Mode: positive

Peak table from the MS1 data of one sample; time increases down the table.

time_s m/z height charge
80 308.092 3.6e1 -
80 112.054 3.2e1 -
80 261.058 2.4e1 -
80 115.040 1.6e1 -
80 124.042 5.1e1 -
81 141.967 2.5e1 -
81 157.017 2.8e1 -
83 158.969 2.2e1 -
83 175.029 2.9e1 -
83 189.044 1.8e1 -
84 408.007 2.5e1 1
84 246.991 2.6e1 -
84 191.024 2.6e1 -
84 134.046 1.6e1 -
85 104.055 4.2e1 -
85 401.959 3.4e1 -
85 147.078 1.9e1 -
85 145.019 1.7e1 -
85 123.051 6.2e1 -
85 492.176 2.0e1 -
86 453.970 1.6e1 -
86 465.991 1.5e1 -
87 419.972 3.4e1 -
87 141.963 2.3e1 -
87 125.025 2.3e1 -
89 113.026 6.0e1 -
89 143.037 4.2e1 -
89 449.977 5.5e1 -
89 141.022 5.2e1 -
89 125.027 4.9e1 -
89 222.065 4.4e1 -
89 244.996 2.2e1 -
90 187.114 2.0e1 -
90 440.984 3.1e1 -
90 201.962 1.7e1 -
91 231.000 3.0e1 -
91 248.037 2.6e1 -
91 175.028 2.2e1 -
91 147.037 1.8e1 -
91 144.069 1.8e1 -
91 673.190 6.0e1 1
91 157.017 3.3e1 -
92 263.955 2.1e1 -
92 130.969 1.7e1 -
93 229.160 6.1e1 -
93 128.954 2.4e1 -
94 346.129 2.0e1 -
95 104.111 1.9e1 -
95 256.130 3.1e1 -
95 187.111 1.6e1 -
96 153.045 1.7e1 -
97 170.088 1.6e1 -
97 524.211 2.2e1 -
98 166.065 2.5e1 -
98 127.044 2.0e1 -
98 228.974 4.1e1 -
99 211.968 2.1e1 -
99 128.955 2.5e1 -
99 124.050 1.9e1 1
100 276.000 2.0e1 -
101 147.050 1.7e1 -
102 182.083 5.3e1 -
103 104.113 1.6e1 -
104 113.968 2.6e1 -
104 186.971 1.6e1 -
106 141.963 4.9e1 -
106 524.202 3.5e1 -
108 190.077 2.1e1 -
108 290.573 1.7e1 -
109 385.096 3.5e1 -
109 313.574 3.3e1 -
110 381.089 2.1e1 -
110 145.016 1.8e1 -
111 205.041 5.0e1 -
111 290.985 3.2e1 -
112 189.960 3.7e1 -
112 205.121 2.5e1 -
112 515.083 1.5e1 -
112 524.204 4.7e1 -
113 241.159 6.1e1 -
113 666.079 6.1e1 -
113 538.138 5.4e1 -
113 119.053 4.1e1 -
113 275.569 3.6e1 -
113 269.167 5.9e1 -
113 130.054 5.8e1 -
113 152.061 5.2e1 -
113 275.021 4.3e1 -
113 361.011 2.7e1 -
113 275.564 2.2e1 -
113 219.056 2.0e1 -
114 219.141 4.3e1 -
114 145.018 2.2e1 -
114 159.034 2.0e1 -
115 247.132 3.9e1 -
115 170.050 6.4e1 -
115 233.157 4.3e1 -
115 142.054 2.4e1 -
116 169.016 3.0e1 -
117 260.169 4.2e1 -
117 252.080 2.1e1 -
118 411.023 2.3e1 -
119 241.159 4.4e1 -
119 268.507 3.8e1 -
119 588.129 1.9e1 -
119 237.091 1.8e1 -
120 219.139 4.6e1 -
120 311.130 1.7e1 -
120 141.964 3.4e1 -
120 649.224 2.0e1 -
120 702.133 1.7e1 -
121 233.153 5.3e1 -
121 116.073 4.1e1 -
121 193.131 1.7e1 -
122 133.109 6.0e1 -
122 288.210 3.0e1 -
124 141.961 4.2e1 -
124 137.054 2.1e1 -
124 186.080 2.1e1 -
125 241.165 3.8e1 -
125 450.131 2.6e1 -
125 143.122 1.7e1 -
127 184.064 3.6e1 -
128 141.964 4.7e1 -
128 307.078 2.1e1 -
128 291.096 1.8e1 -
129 230.160 1.7e1 -
130 123.048 1.6e1 -
131 113.968 4.8e1 -
132 568.147 4.4e1 -
132 481.116 4.4e1 -
132 420.112 3.0e1 -
133 158.966 6.4e1 -
133 150.058 5.7e1 -
133 128.956 3.7e1 -
134 574.143 1.9e1 -
134 158.008 1.8e1 -
135 160.079 2.6e1 -
135 151.103 2.5e1 -
136 296.130 4.4e1 -
136 323.068 1.6e1 -
138 347.201 1.7e1 -
138 539.132 2.4e1 -
139 388.222 3.9e1 -
139 356.023 2.4e1 -
139 140.055 1.7e1 -
139 189.127 6.1e1 -
139 111.021 1.7e1 -
140 283.134 5.4e1 -
140 203.061 3.4e1 -
141 128.956 3.7e1 -
141 162.026 1.6e1 -
142 179.051 3.2e1 -
142 186.964 2.5e1 -
142 314.190 1.7e1 -
142 114.974 1.5e1 -
143 215.145 3.1e1 -
145 535.133 3.1e1 -
145 336.060 2.4e1 -
145 321.101 6.7e1 -
145 305.127 5.1e1 -
145 300.172 2.4e1 -
146 169.052 3.3e1 -
146 121.090 1.6e1 -
146 328.206 2.5e1 -
147 138.060 2.1e1 -
148 130.971 4.3e1 -
148 215.139 2.5e1 -
149 443.169 1.6e1 -
150 116.072 4.6e1 -
150 243.989 2.6e1 -
150 321.049 6.8e1 -
150 171.034 2.9e1 -
151 219.014 1.5e1 -
151 247.968 5.6e1 -
152 452.176 3.4e1 -
153 131.053 5.6e1 -
153 149.061 3.5e1 -
153 435.169 1.9e1 -
155 111.020 2.0e1 -
155 141.966 3.8e1 -
155 374.204 1.7e1 -
156 452.170 3.2e1 -
156 158.007 1.9e1 -
156 368.100 6.9e1 -
158 317.193 2.6e1 -
158 169.055 2.7e1 -
158 371.007 2.0e1 -
159 370.008 4.5e1 -
159 261.048 4.1e1 -
159 132.109 1.9e1 -
159 137.029 1.5e1 -
159 382.181 3.3e1 -
160 165.060 3.8e1 -
160 433.196 3.0e1 -
160 217.110 2.4e1 -
160 171.072 1.8e1 -
161 202.115 3.3e1 -
162 141.963 3.0e1 -
163 130.971 5.0e1 1
